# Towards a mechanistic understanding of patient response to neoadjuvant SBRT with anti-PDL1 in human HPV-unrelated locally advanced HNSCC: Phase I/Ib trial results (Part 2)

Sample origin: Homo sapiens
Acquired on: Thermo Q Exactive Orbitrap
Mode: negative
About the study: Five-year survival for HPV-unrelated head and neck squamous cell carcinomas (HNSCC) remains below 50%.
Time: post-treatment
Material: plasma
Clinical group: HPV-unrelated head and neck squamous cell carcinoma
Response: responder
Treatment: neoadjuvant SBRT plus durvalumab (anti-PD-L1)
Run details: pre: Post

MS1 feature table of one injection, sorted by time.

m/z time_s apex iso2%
214.072 81 5.9e3 -
142.061 82 4.4e3 -
166.993 82 4.4e3 -
134.060 82 1.4e4 -
93.019 82 5.0e3 -
99.990 83 5.4e4 -
97.003 83 4.5e4 -
80.000 83 4.3e4 -
66.008 83 3.9e4 -
118.003 83 2.0e4 -
107.995 83 1.4e4 -
121.998 83 1.2e4 -
82.016 83 1.2e4 -
98.011 83 9.6e3 -
106.003 83 5.3e3 -
190.050 84 1.3e4 -
131.035 84 1.1e4 -
130.013 84 6.8e3 -
212.979 84 4.2e3 -
146.060 84 6.3e3 -
207.077 85 1.1e4 -
144.044 85 8.8e3 -
129.018 85 7.1e3 -
75.027 85 6.0e3 -
130.094 85 4.8e3 -
232.975 85 4.1e3 -
111.019 85 8.3e4 -
96.008 85 6.3e4 -
183.926 85 4.5e4 -
88.987 85 3.3e4 -
141.029 85 2.8e4 -
127.013 85 2.3e4 -
79.029 85 1.9e4 -
136.014 85 1.6e4 -
192.928 85 1.6e4 -
84.021 85 1.4e4 -
106.927 85 1.1e4 -
121.003 85 1.0e4 -
108.027 85 7.2e3 -
166.025 85 5.3e3 -
134.071 85 4.7e3 -
76.986 86 5.4e4 -
99.924 86 1.7e4 -
150.888 86 1.4e4 -
89.924 86 7.3e3 -
109.998 86 6.5e3 -
112.026 86 6.1e3 -
173.056 86 5.8e3 -
143.034 86 5.3e3 -
144.065 86 4.7e3 -
142.061 86 4.2e3 -
204.980 86 1.5e4 -
154.086 87 5.2e3 -
152.034 87 5.1e3 -
207.946 88 7.9e3 -
222.976 88 6.9e3 -
257.925 88 6.4e3 -
118.927 88 5.6e3 -
232.921 88 5.3e3 -
126.038 88 5.2e3 -
72.992 88 7.6e4 -
103.002 88 4.2e4 -
155.045 88 2.4e4 -
114.038 88 1.6e4 -
243.909 88 8.9e3 -
111.044 88 7.6e3 -
182.988 88 5.5e3 -
109.014 88 5.3e3 -
128.009 88 5.1e3 -
218.959 88 4.8e3 -
111.038 88 4.3e3 -
203.022 89 5.2e3 -
165.055 90 2.6e4 -
165.836 90 1.2e4 -
213.149 90 4.9e3 -
211.882 90 4.1e3 -
365.003 90 5.8e3 -
102.063 90 5.2e3 -
151.025 90 4.8e3 -
158.045 90 4.3e3 -
167.070 90 4.1e3 -
143.034 91 4.8e3 -
140.985 91 3.8e4 -
90.932 91 2.3e4 -
100.022 91 1.7e4 -
91.930 91 1.4e4 -
98.954 91 1.1e4 -
197.807 91 1.1e4 -
131.034 91 9.9e3 -
107.925 91 6.5e3 -
108.922 91 5.2e3 -
153.867 91 5.2e3 -
132.943 91 5.1e3 -
121.941 91 5.0e3 -
162.055 91 5.0e3 -
168.077 91 4.9e3 -
123.044 91 4.6e3 -
119.961 91 4.4e3 -
134.071 91 4.4e3 -
139.075 91 4.1e3 -
